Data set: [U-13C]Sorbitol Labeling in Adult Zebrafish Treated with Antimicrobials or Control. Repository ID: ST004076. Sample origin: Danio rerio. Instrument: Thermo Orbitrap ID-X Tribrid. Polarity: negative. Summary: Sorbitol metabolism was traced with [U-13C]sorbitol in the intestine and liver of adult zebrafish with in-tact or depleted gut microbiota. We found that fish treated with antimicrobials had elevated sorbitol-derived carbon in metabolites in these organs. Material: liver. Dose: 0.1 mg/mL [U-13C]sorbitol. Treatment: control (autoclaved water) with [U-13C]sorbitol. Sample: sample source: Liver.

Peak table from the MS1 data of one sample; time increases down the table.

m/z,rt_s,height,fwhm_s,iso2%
307.166,136,4.7e3,8,-
746.471,136,4.2e3,2,-
751.509,136,1.6e4,2,-
311.169,137,1.0e5,6,-
325.185,137,9.0e4,5,-
242.176,137,6.9e4,4,-
857.518,137,6.9e4,3,-
909.549,137,6.1e4,3,-
180.033,137,5.1e4,4,-
855.503,137,5.1e4,3,-
907.534,137,4.5e4,1,-
297.153,137,4.4e4,6,-
238.108,137,4.1e4,1,-
339.200,137,4.1e4,4,-
196.025,137,2.9e4,1,-
356.172,137,2.7e4,4,-
100.933,137,2.0e4,1,-
173.118,137,8.6e4,3,-
543.300,137,7.6e4,3,-
162.982,137,7.0e4,4,-
259.064,137,4.0e4,2,-
807.501,137,3.5e4,3,-
248.973,137,3.1e4,4,-
154.087,137,3.1e4,3,-
229.058,137,2.4e4,3,-
499.273,137,2.2e4,2,-
202.079,137,1.9e4,5,-
513.289,138,5.6e4,3,-
78.959,138,3.8e4,3,-
87.009,138,3.1e4,2,-
112.052,138,3.0e4,3,-
187.061,138,2.8e4,3,-
285.126,138,2.7e4,3,-
75.009,138,2.7e4,3,-
530.911,138,2.6e4,3,-
117.056,138,9.7e4,2,-
78.959,138,8.6e4,2,-
279.995,138,6.8e4,3,-
262.075,138,6.3e4,2,-
199.007,138,5.2e4,2,-
125.899,138,4.5e4,4,-
167.035,138,4.2e4,2,-
171.066,138,4.2e4,4,-
147.030,138,3.9e4,3,-
101.061,138,3.4e4,4,-
358.296,138,3.2e4,2,-
364.180,138,3.2e4,2,-
199.097,138,3.1e4,3,-
181.062,138,2.9e4,3,-
182.046,138,2.8e4,2,-
99.009,138,2.5e4,3,-
213.113,138,2.5e4,3,-
152.072,138,2.4e4,2,-
517.284,138,1.1e5,2,-
207.012,138,9.8e4,2,-
132.827,138,9.6e4,3,-
806.498,138,8.9e4,3,-
103.957,138,8.7e4,2,-
258.044,138,8.4e4,2,-
545.279,138,8.3e4,2,-
130.931,138,8.0e4,2,-
96.969,138,7.8e4,3,-
173.082,138,7.3e4,4,-
173.009,138,6.2e4,2,-
127.897,138,6.1e4,2,-
143.035,138,5.6e4,3,-
135.971,138,5.5e4,3,-
159.103,138,5.4e4,8,-
290.107,138,5.2e4,2,-
252.055,138,5.0e4,2,-
133.076,138,4.6e4,2,-
189.113,138,4.6e4,4,-
241.012,138,4.5e4,2,-
181.992,138,4.4e4,2,-
397.187,138,4.3e4,3,-
256.064,138,4.3e4,2,-
134.865,138,4.2e4,2,-
527.268,138,4.1e4,3,-
212.002,138,3.9e4,2,-
175.097,138,3.9e4,3,-
515.288,138,3.8e4,2,-
879.502,138,3.4e4,2,-
169.087,138,3.2e4,3,-
481.236,138,3.2e4,3,-
159.066,138,3.1e4,3,-
133.077,138,3.1e4,3,-
227.092,138,2.9e4,3,-
117.929,138,2.6e4,4,-
199.061,138,2.5e4,2,-
163.076,138,2.5e4,3,-
155.071,138,2.3e4,3,-
96.960,138,2.3e4,2,-
201.113,138,2.2e4,3,-
132.929,138,2.2e4,2,-
208.986,138,2.1e4,3,-
360.148,138,1.8e4,3,-
105.970,138,1.7e4,3,-
186.085,138,1.5e4,3,-
268.031,139,7.1e4,3,-
478.294,139,6.6e4,3,-
524.278,139,6.5e4,3,-
580.362,139,6.1e4,4,-
582.378,139,5.4e4,4,-
578.346,139,4.9e4,3,-
214.832,139,4.2e4,1,-
243.009,139,4.0e4,4,-
597.305,139,3.2e4,3,-
265.056,139,3.1e4,2,-
132.868,139,2.9e4,3,-
125.900,139,9.9e4,4,-
177.040,139,7.2e4,2,-
121.041,139,7.0e4,2,-
296.082,139,2.8e4,2,-
135.045,139,2.5e4,3,-
613.302,139,2.1e4,2,-
389.291,139,1.4e4,5,-
506.325,139,1.3e4,1,-
215.092,139,9.1e3,3,-
282.046,139,9.1e3,1,-
294.179,139,8.8e3,3,-
281.248,139,8.5e3,6,-
115.076,140,5.7e3,2,-
368.280,140,5.1e3,2,-
183.102,140,4.8e3,3,-
409.172,140,4.6e3,1,-
167.071,140,4.4e3,2,-
295.191,140,5.8e3,9,-
219.014,140,3.4e3,9,-
241.217,140,3.2e3,10,-
99.009,140,8.9e3,4,-
127.015,140,4.6e3,30,-
160.106,140,3.1e3,3,-
185.082,141,8.1e4,8,-
141.019,141,1.1e4,8,-
145.014,141,8.6e3,6,-
151.043,141,6.4e3,4,-
166.053,141,4.4e3,3,-
183.077,141,3.3e3,4,-
124.052,142,1.8e4,3,-
147.066,142,1.1e4,4,-
127.898,142,4.6e3,5,-
571.289,142,3.5e3,4,-
227.094,142,3.2e3,3,-
118.993,143,5.9e3,5,-
256.238,143,4.4e3,3,-
85.030,143,8.6e4,4,-
114.936,143,3.2e4,4,-
114.020,143,5.0e3,5,-
200.129,143,3.9e3,6,-
145.051,144,4.1e4,7,-
114.019,144,6.9e3,6,-
268.032,144,3.5e3,5,-
125.900,144,2.3e4,13,-
172.098,147,1.2e4,6,-
193.087,148,8.5e3,7,-
88.004,149,3.3e3,5,-
193.088,150,3.9e3,3,-
155.005,150,3.5e3,10,-
101.025,150,3.5e3,11,-
88.041,151,3.7e3,4,-
127.040,151,2.5e4,6,-
180.030,151,8.1e3,21,-
173.424,151,3.0e3,13,-
91.055,153,3.4e3,7,-
556.367,154,4.6e3,7,-
147.030,154,3.3e3,23,-
114.936,155,1.5e4,3,-
151.043,156,4.8e3,22,-
96.960,157,8.0e3,5,-
118.059,157,3.4e3,6,-
124.984,160,3.0e3,24,-
127.001,162,4.3e3,52,-
113.035,162,3.2e3,12,-
96.970,163,5.3e3,4,-
256.238,164,4.9e3,10,-
88.041,164,3.8e3,7,-
99.009,165,1.8e4,13,-
116.007,165,5.6e3,8,-
117.058,165,4.6e3,15,-
71.014,166,4.5e4,7,-
131.035,166,6.1e3,36,-
112.999,167,9.2e3,58,-
186.113,168,1.6e4,8,-
102.056,168,3.3e3,8,-
133.050,169,3.2e3,12,-
99.009,169,2.9e4,5,-
122.033,170,3.1e3,4,-
151.043,171,5.3e3,3,-
172.958,171,3.8e3,42,-
146.969,171,3.3e3,10,-
147.030,171,4.2e3,8,-
114.936,172,1.5e4,6,-
125.900,172,9.6e3,6,-
145.087,172,9.4e3,11,-
99.009,172,3.0e4,8,-
376.307,172,1.5e4,16,-
148.906,173,4.4e3,3,-
156.991,174,2.0e4,118,-
73.030,174,5.8e4,12,-
146.026,174,3.2e3,4,-
83.025,175,1.2e4,10,-
267.109,175,4.0e4,9,-
146.908,175,1.9e4,7,-
141.020,175,8.7e3,35,-
148.906,175,6.2e3,4,-
155.874,175,5.5e3,10,-
121.039,175,4.1e3,80,-
498.326,176,9.5e3,11,-
115.040,177,6.1e4,4,-
130.087,177,1.5e4,128,-
125.900,177,4.8e3,4,-
286.041,177,4.1e3,36,-
142.020,178,1.5e4,126,-
75.009,178,6.1e3,45,-
148.906,178,5.1e3,4,-
116.972,178,3.9e3,38,-
114.936,179,1.1e4,5,-
87.045,179,3.3e3,19,-
180.031,179,3.0e3,4,-
82.041,180,3.4e3,7,-
118.993,180,1.1e4,50,-
141.020,181,7.5e3,23,-
151.043,181,4.7e3,15,-
147.030,181,3.5e3,7,-
83.025,181,9.6e4,7,-
128.010,181,3.0e3,19,-
143.991,182,6.3e3,64,-
106.041,183,3.7e3,2,-
114.936,184,1.1e4,5,-
133.992,184,9.2e3,5,-
118.993,184,9.1e3,4,-
125.024,184,4.4e3,14,-
147.030,185,3.5e3,8,-
71.014,185,3.4e3,7,-
162.982,186,3.8e4,61,-
145.050,186,8.2e3,16,-
207.087,186,5.9e3,12,-
180.032,186,3.2e3,3,-
234.080,187,1.1e4,8,-
237.091,187,3.5e3,6,-
147.066,187,2.6e4,13,-
99.009,188,3.2e4,25,-
127.003,188,3.3e3,4,-
114.936,189,1.2e4,8,-
116.072,189,9.0e3,106,-
142.998,189,3.4e3,8,-
177.022,189,1.1e4,9,-
146.028,190,4.5e3,9,-
256.237,190,3.3e3,4,-
76.970,190,3.1e3,11,-
212.002,190,5.5e3,7,-
127.004,192,3.8e4,2,-
137.036,192,8.8e3,9,-
98.025,192,3.5e3,5,-
156.998,193,4.6e3,29,-
121.944,193,3.4e3,38,-
142.051,194,8.4e4,10,1
114.936,194,1.1e4,3,-
155.004,194,3.2e3,9,-
127.004,195,8.6e4,2,-
98.061,195,2.1e4,10,-
119.947,195,9.6e3,76,-
101.061,195,3.8e3,8,-
337.041,196,7.0e3,9,-
121.031,197,4.1e3,7,-
329.085,198,2.9e4,10,-
127.004,198,6.0e4,4,-
208.987,198,3.8e3,5,-
146.969,198,3.2e3,23,-
266.089,199,1.7e4,9,-
302.066,199,1.2e4,10,-
141.020,199,1.1e4,21,-
155.005,199,4.6e3,16,-
146.969,199,3.4e3,10,-
197.043,200,6.8e3,13,-
83.014,200,5.5e3,12,-
195.087,200,4.7e3,14,-
304.063,200,3.3e3,12,-
150.889,200,3.2e3,21,-
114.936,202,1.2e4,5,-
151.061,202,1.0e4,10,-
161.045,202,6.6e3,16,-
147.030,202,3.4e3,13,-
135.066,203,3.8e3,10,-
151.044,203,4.4e3,3,-
94.981,204,6.8e4,31,-
99.009,204,3.1e4,19,-
173.424,204,3.1e3,16,-
173.010,205,3.8e3,13,-
142.998,205,3.2e3,12,-
159.067,206,3.2e3,15,-
76.970,206,3.8e3,8,-
143.035,207,5.1e3,5,-
71.014,207,4.8e3,5,-
256.238,207,3.5e3,8,-
87.045,207,1.1e4,13,-
127.003,207,3.3e3,6,-
208.987,207,3.1e3,8,-
110.976,208,1.1e4,6,-
294.084,209,3.9e3,13,-
115.042,209,5.8e3,8,-
155.006,209,3.3e3,28,-
97.029,209,3.1e3,13,-
121.031,210,3.2e3,3,-
73.030,211,4.2e4,6,-
110.976,211,7.3e3,3,-
277.056,211,3.0e3,11,-
120.039,212,1.2e4,3,-
138.056,212,3.4e3,9,-
185.043,213,4.8e3,13,-
103.041,213,2.8e4,11,-
114.936,214,1.2e4,8,-
155.005,215,3.4e3,11,-
147.030,215,3.4e3,3,-
98.025,216,5.0e3,26,-
166.054,216,3.4e3,53,-
103.004,217,3.0e3,9,-
142.998,217,4.4e3,4,-
173.424,217,3.0e3,10,-
73.030,218,8.7e4,13,-
210.044,218,3.5e3,11,-
136.892,218,7.7e3,14,-
172.098,218,6.5e3,8,-
255.020,218,5.9e3,8,-
100.023,219,3.0e3,9,-
116.935,219,3.0e3,3,-
145.050,220,5.2e3,9,-
102.056,220,3.0e3,4,-
134.895,220,4.8e4,13,-
303.083,220,1.6e4,8,-
279.039,220,1.4e4,9,-
100.022,220,5.2e3,11,-
78.959,220,3.1e3,5,-
243.062,221,8.1e4,8,1
306.058,221,5.6e4,8,-
87.009,221,2.5e4,3,-
144.012,221,9.3e3,11,-
281.036,221,4.4e3,8,-
147.030,221,3.7e3,5,-
98.025,221,3.4e3,5,-
125.900,221,1.3e4,35,-
99.020,221,4.1e3,2,-
185.009,222,4.4e4,8,-
141.019,222,9.4e3,3,-
248.004,222,5.8e3,8,-
151.043,222,5.6e3,22,-
166.054,223,3.5e3,10,-
111.020,223,3.2e3,4,-
122.024,224,4.3e3,18,-
131.071,224,1.7e4,9,-
147.030,224,3.7e3,7,-
73.030,225,5.0e4,2,-
87.009,226,7.3e4,10,-
114.936,226,1.3e4,12,-
151.043,227,4.1e3,4,-
166.054,227,3.3e3,12,-
164.002,227,3.0e3,10,-
142.998,228,3.9e3,3,-
142.998,230,5.5e3,5,-
147.030,230,4.2e3,3,-
147.066,231,1.9e4,13,-
330.138,231,9.5e3,10,-
132.868,231,8.0e3,45,-
305.012,231,3.6e3,31,-
68.996,232,2.7e4,5,-
114.936,232,9.2e3,2,-
155.005,232,3.1e3,22,-
75.009,233,6.6e3,38,-
92.025,233,3.4e3,13,-
173.082,233,2.3e4,10,-
125.900,233,9.7e3,6,-
156.998,234,4.0e3,35,-
111.020,234,3.9e3,8,-
101.025,235,1.0e5,4,-
117.056,235,6.3e3,11,-
155.005,235,3.6e3,19,-
114.936,235,1.2e4,4,-
357.101,236,7.9e3,7,-
87.045,236,6.7e3,10,-
135.066,236,3.4e3,10,-
195.033,237,1.7e4,7,5
171.114,237,9.4e3,13,-
131.035,237,7.1e3,22,-
94.981,238,6.7e4,9,-
253.093,238,3.6e4,9,-
169.098,238,4.9e3,53,-
256.237,238,4.1e3,5,-
210.982,238,3.2e3,21,-
71.014,238,6.5e3,5,-
142.998,238,5.0e3,17,-
134.865,238,3.3e3,28,-
120.039,239,1.9e4,5,-
114.936,239,1.1e4,2,-
129.056,239,6.6e3,41,-
193.071,241,3.0e3,10,-
114.936,242,1.2e4,3,-
208.985,242,8.0e3,36,-
166.054,243,3.1e3,10,-
173.083,243,3.6e3,4,-
76.970,244,9.5e3,14,-
